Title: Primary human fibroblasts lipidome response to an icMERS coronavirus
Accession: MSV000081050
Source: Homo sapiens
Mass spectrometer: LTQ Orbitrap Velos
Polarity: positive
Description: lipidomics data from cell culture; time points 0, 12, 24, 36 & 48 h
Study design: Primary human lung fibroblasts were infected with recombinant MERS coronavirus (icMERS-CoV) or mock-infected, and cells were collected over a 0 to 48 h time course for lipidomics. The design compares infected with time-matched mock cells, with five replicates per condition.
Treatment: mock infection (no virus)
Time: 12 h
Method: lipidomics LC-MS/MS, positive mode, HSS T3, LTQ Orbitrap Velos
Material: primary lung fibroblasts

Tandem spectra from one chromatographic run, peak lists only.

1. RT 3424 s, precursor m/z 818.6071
{"peakList": [[759.6160, 20], [677.6580, 24], [633.6782, 5], [184.0270, 100]]}

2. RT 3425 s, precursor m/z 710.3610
{"peakList": [[693.6188, 26], [692.6692, 40], [691.7704, 24], [667.6196, 17], [665.6797, 12], [652.8174, 21], [650.4617, 10], [612.8592, 12], [586.5662, 99], [585.5902, 100], [564.6805, 19], [530.7220, 11], [350.3965, 13], [184.0774, 38]]}

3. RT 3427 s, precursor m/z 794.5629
{"peakList": [[735.4943, 7], [653.5483, 72], [611.5010, 11], [264.2688, 16], [185.0771, 14], [184.0736, 100], [146.9820, 7]]}

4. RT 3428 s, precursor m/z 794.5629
{"peakList": [[735.5300, 12], [653.6281, 100], [652.6907, 13], [183.9912, 9]]}

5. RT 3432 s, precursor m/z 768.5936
{"peakList": [[709.5376, 24], [627.6083, 100], [585.5925, 5], [184.0071, 99]]}

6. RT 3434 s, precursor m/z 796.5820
{"peakList": [[737.6243, 18], [736.6201, 35], [655.6959, 100], [654.6892, 28], [653.7272, 9], [615.7905, 5], [612.6269, 6], [185.0273, 5], [184.0470, 71]]}

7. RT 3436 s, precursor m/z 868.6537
{"peakList": [[850.9957, 9], [810.7310, 48], [809.7528, 9], [808.6866, 17], [770.8624, 5], [727.6912, 5], [683.7171, 100], [612.5112, 4], [490.4631, 4], [183.9640, 5]]}

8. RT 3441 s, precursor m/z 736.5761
{"peakList": [[186.0777, 10], [185.0769, 26], [184.0735, 100], [124.9998, 4]]}

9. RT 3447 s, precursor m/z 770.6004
{"peakList": [[711.5482, 7], [710.5602, 6], [629.5883, 64], [628.6223, 11], [627.7231, 5], [185.9843, 7], [184.9850, 26], [183.9930, 100]]}

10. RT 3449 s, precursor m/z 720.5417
{"peakList": [[579.5949, 84], [578.5986, 14], [577.5720, 8], [184.9987, 16], [183.9974, 100]]}

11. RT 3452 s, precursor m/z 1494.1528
{"peakList": [[1435.1202, 6], [943.6689, 7], [917.6675, 5], [774.6879, 14], [760.6158, 100], [748.6254, 14], [734.6217, 90]]}

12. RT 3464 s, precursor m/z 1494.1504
{"peakList": [[1437.2316, 10], [944.8558, 7], [776.7472, 7], [775.7743, 14], [774.7714, 7], [762.7299, 52], [761.7304, 100], [760.7441, 58], [750.7493, 7], [749.7318, 14], [748.7331, 8], [736.7135, 43], [735.7255, 83], [734.7268, 61]]}

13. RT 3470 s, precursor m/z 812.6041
{"peakList": [[752.6504, 5], [627.5973, 7], [185.9894, 6], [184.9948, 21], [184.0120, 100]]}

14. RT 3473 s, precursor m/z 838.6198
{"peakList": [[791.6324, 10], [779.7229, 12], [756.5925, 16], [653.6018, 33], [262.0128, 10], [185.9841, 9], [184.9743, 23], [183.9752, 100]]}

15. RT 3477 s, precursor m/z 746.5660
{"peakList": [[605.5959, 100], [604.7251, 19], [603.6467, 9], [183.9988, 53]]}

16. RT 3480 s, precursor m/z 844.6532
{"peakList": [[827.6920, 5], [826.8017, 11], [801.6947, 5], [786.7349, 79], [785.6772, 64], [784.7192, 11], [703.6818, 53], [661.5161, 9], [659.6911, 100], [588.5450, 6], [184.0174, 30]]}

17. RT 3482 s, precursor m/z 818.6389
{"peakList": [[775.6414, 19], [760.7953, 100], [759.6500, 51], [758.6993, 9], [677.7274, 34], [633.7074, 55], [504.5652, 5], [184.0222, 67]]}

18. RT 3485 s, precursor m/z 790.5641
{"peakList": [[747.6100, 96], [731.6299, 37], [667.6922, 6], [649.6340, 100], [605.6658, 74], [186.0275, 18], [185.0524, 22], [184.0378, 65]]}

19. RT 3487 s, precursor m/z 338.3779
{"peakList": [[321.3748, 100], [297.1980, 7], [293.3644, 4], [280.1434, 5], [279.2739, 4], [265.2157, 7], [240.2736, 8], [205.1956, 5], [167.1156, 4], [156.1796, 4], [154.1816, 5], [135.1461, 5]]}

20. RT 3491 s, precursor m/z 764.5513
{"peakList": [[387.2888, 7], [187.0813, 9], [186.0777, 45], [185.0769, 44], [184.0734, 100]]}

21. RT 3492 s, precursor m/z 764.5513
{"peakList": [[746.6698, 16], [579.6558, 5], [404.3247, 14], [387.3498, 45], [378.3106, 100], [186.0121, 10], [185.0234, 9], [184.0329, 17]]}

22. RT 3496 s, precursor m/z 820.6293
{"peakList": [[761.6177, 17], [679.6324, 100], [184.0043, 66]]}

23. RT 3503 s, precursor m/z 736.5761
{"peakList": [[186.0777, 10], [185.0770, 25], [184.0735, 100]]}

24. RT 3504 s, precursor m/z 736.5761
{"peakList": [[186.0303, 10], [185.0120, 30], [184.0378, 100]]}

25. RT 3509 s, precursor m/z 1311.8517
{"peakList": [[1294.3481, 37], [1265.6285, 16], [1222.1809, 14], [1132.0422, 15], [1091.0446, 85], [1058.0200, 13], [1029.8979, 71], [971.8252, 18], [946.8492, 21], [787.8394, 11], [782.7783, 13], [760.8246, 100], [606.5519, 12], [552.9180, 70]]}

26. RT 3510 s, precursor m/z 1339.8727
{"peakList": [[1321.8851, 24], [1198.2520, 26], [1134.8929, 37], [1057.8076, 32], [972.6857, 43], [850.9902, 23], [810.0640, 26], [787.8583, 100], [786.9388, 27], [785.9252, 21], [784.6951, 38], [783.8194, 27], [782.7025, 33], [760.7949, 77]]}

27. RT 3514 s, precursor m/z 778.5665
{"peakList": [[760.7140, 39], [759.6451, 13], [637.5896, 5], [394.3082, 42], [393.3119, 100], [392.3455, 79], [390.3023, 77], [389.3492, 26], [387.3047, 18], [386.3087, 32], [385.3067, 21]]}

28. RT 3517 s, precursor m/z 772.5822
{"peakList": [[631.6798, 100], [630.7333, 21], [629.6857, 9], [184.0268, 37]]}

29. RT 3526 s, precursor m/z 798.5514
{"peakList": [[755.5851, 100], [739.5684, 11], [675.6479, 10], [657.6343, 24], [656.6782, 5], [414.2965, 6], [184.0092, 17]]}

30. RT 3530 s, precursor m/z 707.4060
{"peakList": [[690.4048, 25], [689.7049, 9], [351.3318, 62], [333.3351, 16], [321.9996, 20], [184.9742, 10], [184.0066, 100]]}

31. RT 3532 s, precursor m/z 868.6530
{"peakList": [[783.5734, 7], [724.4936, 17], [685.4145, 45], [683.6027, 10], [673.8275, 4], [609.6894, 4], [600.5026, 17], [578.5231, 7], [504.3460, 13], [404.7979, 5], [211.7868, 4], [207.9994, 12], [184.0734, 100], [146.9821, 16]]}

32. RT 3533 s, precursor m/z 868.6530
{"peakList": [[850.7325, 7], [825.6247, 5], [810.8147, 56], [809.6301, 21], [808.5855, 16], [783.7798, 37], [727.7446, 4], [686.5273, 4], [685.6261, 17], [683.6972, 100], [586.3875, 9], [504.4678, 9]]}

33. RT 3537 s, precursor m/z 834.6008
{"peakList": [[776.5932, 9], [775.5915, 100], [774.5982, 12], [747.5373, 9], [693.6661, 6], [651.6136, 18], [183.9815, 53]]}

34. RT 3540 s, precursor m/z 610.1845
{"peakList": [[401.9863, 18], [400.9861, 36], [356.0714, 43], [355.0712, 100], [344.9778, 16], [299.0627, 40], [286.0106, 27], [285.0104, 95], [281.0522, 46], [267.0001, 32], [239.0958, 26], [222.0857, 16], [221.0852, 77], [149.0454, 60]]}

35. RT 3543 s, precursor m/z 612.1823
{"peakList": [[417.0350, 14], [402.9828, 16], [357.0680, 100], [356.0707, 41], [355.0705, 65], [299.0620, 14], [287.0070, 18], [285.0099, 24], [283.0487, 12], [281.0513, 16], [239.0952, 13], [223.0814, 14], [221.0846, 35], [149.0450, 24]]}

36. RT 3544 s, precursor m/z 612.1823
{"peakList": [[595.1985, 5], [579.2209, 8], [373.1503, 5], [357.1235, 100], [356.1620, 39], [355.1392, 56]]}

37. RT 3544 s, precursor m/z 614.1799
{"peakList": [[404.9806, 12], [359.0660, 56], [358.0686, 47], [357.0682, 100], [356.0712, 27], [355.0706, 22], [301.0594, 16], [287.0073, 23], [285.0101, 11], [283.0489, 18], [223.0812, 24], [221.0848, 22], [151.0419, 12], [149.0451, 23]]}

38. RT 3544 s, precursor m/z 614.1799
{"peakList": [[597.2587, 5], [581.2073, 10], [373.1553, 6], [359.1107, 65], [358.1191, 46], [357.1210, 100], [356.1275, 26], [355.1208, 19], [283.0838, 5]]}

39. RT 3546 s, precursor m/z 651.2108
{"peakList": [[634.5392, 10], [633.7687, 100], [632.7979, 94], [615.7821, 13], [595.5464, 17], [561.4852, 6], [487.6665, 5], [479.4543, 5], [371.2510, 5], [368.4327, 6], [367.4177, 16], [321.3958, 8], [289.2256, 5], [213.1322, 5]]}

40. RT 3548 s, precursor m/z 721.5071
{"peakList": [[704.8184, 21], [703.8078, 7], [702.7455, 5], [688.8246, 4], [663.7722, 10], [606.7740, 25], [597.6404, 18], [584.3423, 4], [580.6802, 47], [579.6569, 8], [185.0303, 5], [184.0543, 100]]}

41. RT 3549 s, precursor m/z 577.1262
{"peakList": [[560.5240, 10], [559.5399, 33], [558.6026, 49], [546.6324, 7], [489.1768, 46], [415.1363, 52], [355.0714, 100], [341.2305, 12], [299.0350, 13], [281.0494, 37], [265.2033, 25], [264.2194, 19], [239.0254, 21], [221.0329, 77]]}

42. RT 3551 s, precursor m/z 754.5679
{"peakList": [[736.6799, 29], [735.6735, 6], [695.5865, 7], [613.6569, 40], [394.3356, 54], [393.3673, 100], [392.4033, 71], [363.3331, 15], [362.3512, 26], [361.3391, 15]]}

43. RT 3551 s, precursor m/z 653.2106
{"peakList": [[636.6450, 24], [635.6508, 95], [634.8165, 56], [631.2615, 19], [343.3721, 21], [341.2662, 100], [309.3657, 18], [295.2793, 23], [249.3063, 20], [239.2482, 21], [222.1620, 17], [183.2169, 18], [157.0934, 17], [144.9224, 17]]}

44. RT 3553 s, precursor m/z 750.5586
{"peakList": [[707.4988, 51], [626.5161, 9], [609.5228, 11], [587.5419, 10], [441.2375, 7], [387.2900, 20], [361.2734, 9], [359.2597, 7], [186.0773, 9], [185.0770, 23], [184.0734, 100], [164.0082, 26], [146.9819, 13], [120.9662, 9]]}

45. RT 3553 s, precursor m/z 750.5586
{"peakList": [[732.7597, 7], [707.5759, 100], [663.5518, 26], [626.5764, 49], [625.5863, 38], [609.6127, 9], [392.3504, 10], [390.3588, 22], [387.3184, 12], [364.2303, 26], [361.4014, 5], [185.1006, 10], [184.0864, 51]]}

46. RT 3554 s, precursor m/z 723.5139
{"peakList": [[664.5089, 36], [663.6481, 14], [625.5063, 4], [599.5456, 100], [577.6329, 9]]}

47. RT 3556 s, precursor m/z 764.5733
{"peakList": [[387.2890, 4], [264.2689, 5], [236.2374, 4], [186.0778, 13], [185.0771, 14], [184.0735, 38], [102.1276, 100]]}

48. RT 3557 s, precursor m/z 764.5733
{"peakList": [[746.7192, 18], [665.5655, 17], [664.5914, 12], [663.5372, 12], [602.6723, 23], [584.6821, 58], [579.6694, 49], [387.2859, 40], [378.2834, 96], [264.2715, 22], [236.2759, 13], [186.0051, 39], [184.9897, 41], [183.9907, 100]]}

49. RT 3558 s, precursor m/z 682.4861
{"peakList": [[665.3704, 100], [647.2536, 5], [584.7076, 12], [562.6421, 7], [558.5902, 6]]}

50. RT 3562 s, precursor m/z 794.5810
{"peakList": [[735.7021, 5], [663.5271, 12], [653.6845, 100], [652.8126, 4], [184.0263, 95]]}

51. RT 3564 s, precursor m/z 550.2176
{"peakList": [[369.1219, 23], [355.0699, 9], [299.0618, 22], [295.1032, 33], [283.2829, 10], [282.2792, 10], [281.0512, 23], [265.2720, 54], [264.2686, 56], [239.0952, 38], [225.0432, 42], [221.0845, 100], [207.0325, 9], [149.0449, 35]]}

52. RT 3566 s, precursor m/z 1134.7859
{"peakList": [[1078.8293, 27], [905.9091, 27], [751.2849, 24], [660.5386, 27], [576.6086, 24], [495.2329, 100], [485.7568, 21], [477.6533, 20], [363.8909, 23], [321.1573, 21], [268.9590, 24], [264.2703, 36], [187.9574, 24], [128.9384, 23]]}

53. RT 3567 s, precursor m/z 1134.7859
{"peakList": [[1116.8506, 100], [972.9098, 13], [954.8267, 19], [810.6743, 5], [792.7435, 8], [648.7396, 11], [630.7218, 65], [612.7606, 6]]}

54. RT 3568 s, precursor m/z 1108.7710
{"peakList": [[1090.9028, 100], [946.8871, 12], [928.8294, 15], [784.8060, 5], [766.7855, 8], [622.7098, 11], [604.7839, 65]]}

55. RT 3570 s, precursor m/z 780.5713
{"peakList": [[762.7936, 30], [761.7545, 9], [721.6299, 11], [639.7073, 56], [638.8257, 7], [394.3920, 51], [393.3745, 100], [392.3938, 74], [391.3729, 6], [390.4045, 5], [389.3475, 25], [388.3593, 39], [387.3579, 23], [365.3322, 5]]}

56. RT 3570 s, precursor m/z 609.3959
{"peakList": [[609.3981, 15], [553.3356, 69], [552.3326, 15], [497.2723, 100], [496.2697, 47], [495.2661, 6], [441.2097, 9], [440.2057, 7]]}

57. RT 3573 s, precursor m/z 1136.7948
{"peakList": [[1118.8782, 100], [974.9191, 9], [956.8842, 14], [794.8427, 4], [650.7222, 6], [649.7084, 7], [632.7690, 29], [631.7746, 20], [630.7983, 13]]}

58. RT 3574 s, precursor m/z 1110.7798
{"peakList": [[1093.6804, 8], [1092.8279, 100], [948.8600, 16], [930.9490, 15], [786.8180, 7], [768.8072, 4], [624.7181, 6], [623.7461, 4], [606.7203, 26], [605.7828, 19], [604.7540, 14], [264.2667, 5]]}

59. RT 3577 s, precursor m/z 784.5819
{"peakList": [[725.6131, 78], [724.6210, 100], [723.6764, 9], [643.6719, 33], [601.5825, 13], [600.6041, 20], [184.0197, 82]]}

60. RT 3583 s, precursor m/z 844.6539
{"peakList": [[826.7050, 6], [801.6948, 18], [786.7380, 23], [785.6414, 26], [784.5499, 8], [721.5612, 23], [703.7153, 14], [659.6779, 100], [658.9670, 6], [397.2683, 6], [183.9681, 14]]}

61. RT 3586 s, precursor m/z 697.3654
{"peakList": [[680.2729, 69], [340.0501, 26], [323.3469, 100], [305.3065, 20]]}

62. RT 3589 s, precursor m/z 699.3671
{"peakList": [[682.3631, 100], [681.5547, 36], [680.7991, 7], [341.9886, 23], [341.0227, 13], [340.0084, 16], [325.3204, 49], [324.3326, 50], [323.3265, 87], [307.2995, 9], [306.3194, 8], [305.2991, 17]]}

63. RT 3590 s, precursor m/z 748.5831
{"peakList": [[607.6931, 100], [606.7369, 15], [605.7274, 9], [184.0400, 46]]}

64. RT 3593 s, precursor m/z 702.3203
{"peakList": [[684.6426, 22], [392.3033, 19], [390.3605, 12], [364.2667, 100], [339.2885, 25]]}

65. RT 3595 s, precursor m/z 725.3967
{"peakList": [[707.7484, 7], [682.6423, 9], [681.6665, 22], [666.5928, 19], [627.6674, 100], [605.7064, 14], [601.6635, 13], [600.6085, 33], [365.4332, 8], [364.3192, 12]]}

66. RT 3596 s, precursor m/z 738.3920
{"peakList": [[732.1098, 5], [721.6947, 8], [720.7681, 29], [695.6331, 82], [679.6164, 12], [663.5942, 13], [614.6549, 33], [613.6158, 6], [597.5353, 13], [482.4532, 5], [441.3254, 7], [378.2873, 100], [361.3509, 21], [183.9579, 10]]}

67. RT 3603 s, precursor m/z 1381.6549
{"peakList": [[1345.2670, 18], [1267.1195, 39], [1177.9579, 65], [1070.9067, 18], [1056.4534, 21], [1015.9326, 100], [1014.8086, 60], [912.8466, 18], [895.5275, 25], [812.6766, 30], [783.7542, 19], [741.7629, 27], [588.6130, 31], [506.7209, 23]]}

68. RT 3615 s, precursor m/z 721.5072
{"peakList": [[372.0497, 31], [371.0466, 100], [186.0777, 8], [185.0768, 18], [184.0733, 74]]}

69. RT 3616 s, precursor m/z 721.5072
{"peakList": [[705.8151, 6], [705.0198, 6], [704.0601, 4], [663.5966, 9], [598.5905, 5], [581.6400, 23], [580.7749, 6], [372.0395, 33], [371.0576, 100], [185.0546, 5], [184.0125, 15]]}

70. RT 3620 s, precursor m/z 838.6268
{"peakList": [[791.6688, 8], [779.6796, 15], [778.8152, 5], [653.6105, 17], [184.9964, 7], [183.9909, 100]]}

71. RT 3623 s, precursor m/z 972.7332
{"peakList": [[839.0754, 29], [790.5304, 33], [785.0503, 25], [750.5941, 35], [743.1068, 36], [731.7750, 27], [700.8073, 28], [621.4423, 26], [541.1909, 26], [419.4245, 26], [237.1663, 29], [184.0732, 100], [178.7936, 25], [131.8266, 37]]}

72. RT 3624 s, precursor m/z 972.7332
{"peakList": [[955.7234, 5], [954.8629, 100], [792.8722, 5], [790.6895, 6], [648.7912, 5], [630.8499, 49]]}

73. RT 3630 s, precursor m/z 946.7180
{"peakList": [[604.5996, 7], [586.5908, 5], [282.2790, 13], [264.2687, 100], [252.2673, 5], [184.0733, 42]]}

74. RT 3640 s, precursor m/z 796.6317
{"peakList": [[737.5997, 53], [655.6364, 100], [613.6558, 10], [183.9989, 36]]}

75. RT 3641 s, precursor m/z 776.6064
{"peakList": [[758.6738, 8], [733.5844, 44], [652.6131, 10], [635.6979, 7], [591.7131, 8], [392.3372, 47], [385.3006, 15], [185.9908, 9], [184.9894, 27], [184.0170, 100]]}

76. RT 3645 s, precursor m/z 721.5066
{"peakList": [[580.7008, 19], [185.0820, 12], [184.0305, 100]]}

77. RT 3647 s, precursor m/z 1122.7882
{"peakList": [[1105.5239, 5], [1104.9169, 100], [961.0372, 13], [960.3036, 6], [942.9374, 12], [798.7540, 6], [780.8399, 9], [636.7033, 7], [618.6943, 72]]}

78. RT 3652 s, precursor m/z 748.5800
{"peakList": [[624.6666, 5], [607.6697, 100], [606.8071, 17], [605.6821, 9], [184.0393, 60]]}

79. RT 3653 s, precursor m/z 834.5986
{"peakList": [[834.5923, 28], [775.5208, 44], [747.4904, 5], [651.5303, 87], [629.5499, 20], [184.0734, 100], [146.9818, 35]]}

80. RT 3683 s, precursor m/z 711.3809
{"peakList": [[694.3276, 79], [692.9431, 10], [666.7228, 5], [587.7347, 15], [586.6392, 18], [565.6985, 10], [564.6526, 29], [340.0152, 22], [337.3427, 100], [319.3850, 25]]}

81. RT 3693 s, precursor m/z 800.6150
{"peakList": [[757.5961, 10], [659.7660, 20], [658.7301, 5], [183.9772, 100]]}

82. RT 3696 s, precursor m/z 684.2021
{"peakList": [[475.0039, 9], [429.0890, 45], [400.9848, 18], [359.0289, 98], [355.0705, 79], [341.0181, 100], [299.0621, 17], [285.0099, 22], [281.0514, 19], [266.9994, 8], [239.0952, 18], [225.0433, 35], [221.0846, 49], [149.0450, 34]]}

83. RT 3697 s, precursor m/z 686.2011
{"peakList": [[431.0874, 57], [429.0884, 27], [361.0262, 93], [360.0292, 51], [359.0287, 93], [357.0679, 82], [356.0706, 39], [355.0704, 68], [343.0158, 100], [342.0183, 52], [341.0177, 98], [225.0435, 54], [221.0845, 74], [149.0449, 65]]}

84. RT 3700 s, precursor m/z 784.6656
{"peakList": [[725.5047, 9], [601.5153, 11], [579.5328, 5], [264.2687, 11], [184.0735, 100], [146.9819, 10]]}

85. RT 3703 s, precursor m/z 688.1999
{"peakList": [[363.0250, 41], [362.0265, 43], [361.0264, 100], [360.0293, 32], [345.0158, 37], [344.0168, 37], [343.0152, 99], [342.0190, 37], [287.0071, 36], [227.0398, 36], [225.0437, 44], [223.0800, 40], [221.0844, 37], [149.0449, 95]]}

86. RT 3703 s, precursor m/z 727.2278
{"peakList": [[709.7168, 19], [708.8826, 16], [684.6196, 73], [683.6085, 100], [668.6786, 29], [667.5261, 27], [628.6635, 8], [603.7994, 7], [602.7184, 13], [563.7284, 6], [415.3492, 9], [414.4329, 24], [364.2386, 7], [164.0465, 5]]}

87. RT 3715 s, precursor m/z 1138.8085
{"peakList": [[1120.8561, 100], [976.7511, 10], [975.8470, 5], [958.8430, 16], [796.7985, 6], [796.0066, 4], [652.7169, 6], [634.7000, 34], [633.7376, 28], [632.7487, 18]]}

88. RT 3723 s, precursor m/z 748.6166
{"peakList": [[624.6699, 5], [607.6546, 11], [185.9958, 7], [184.9941, 19], [184.0105, 100]]}

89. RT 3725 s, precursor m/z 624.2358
{"peakList": [[369.1222, 22], [355.0703, 9], [313.1140, 5], [299.0620, 23], [295.1033, 54], [281.0515, 27], [239.0953, 37], [225.0432, 58], [221.0846, 100], [207.0326, 12], [167.0556, 5], [149.0450, 34], [147.0658, 7]]}

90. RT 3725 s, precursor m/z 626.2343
{"peakList": [[301.0592, 16], [299.0618, 19], [297.1010, 18], [295.1033, 24], [283.0486, 18], [281.0512, 21], [239.0952, 39], [227.0394, 28], [226.0434, 20], [225.0432, 73], [223.0812, 37], [222.0851, 29], [221.0846, 100], [149.0450, 55]]}

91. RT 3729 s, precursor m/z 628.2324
{"peakList": [[611.1831, 100], [610.0159, 11], [447.1456, 12], [373.1577, 22], [372.1438, 15], [371.1562, 31], [342.3198, 14], [341.3214, 67], [299.0910, 14], [297.0917, 30], [296.0721, 12], [223.0511, 28], [222.0448, 13], [221.0545, 19]]}
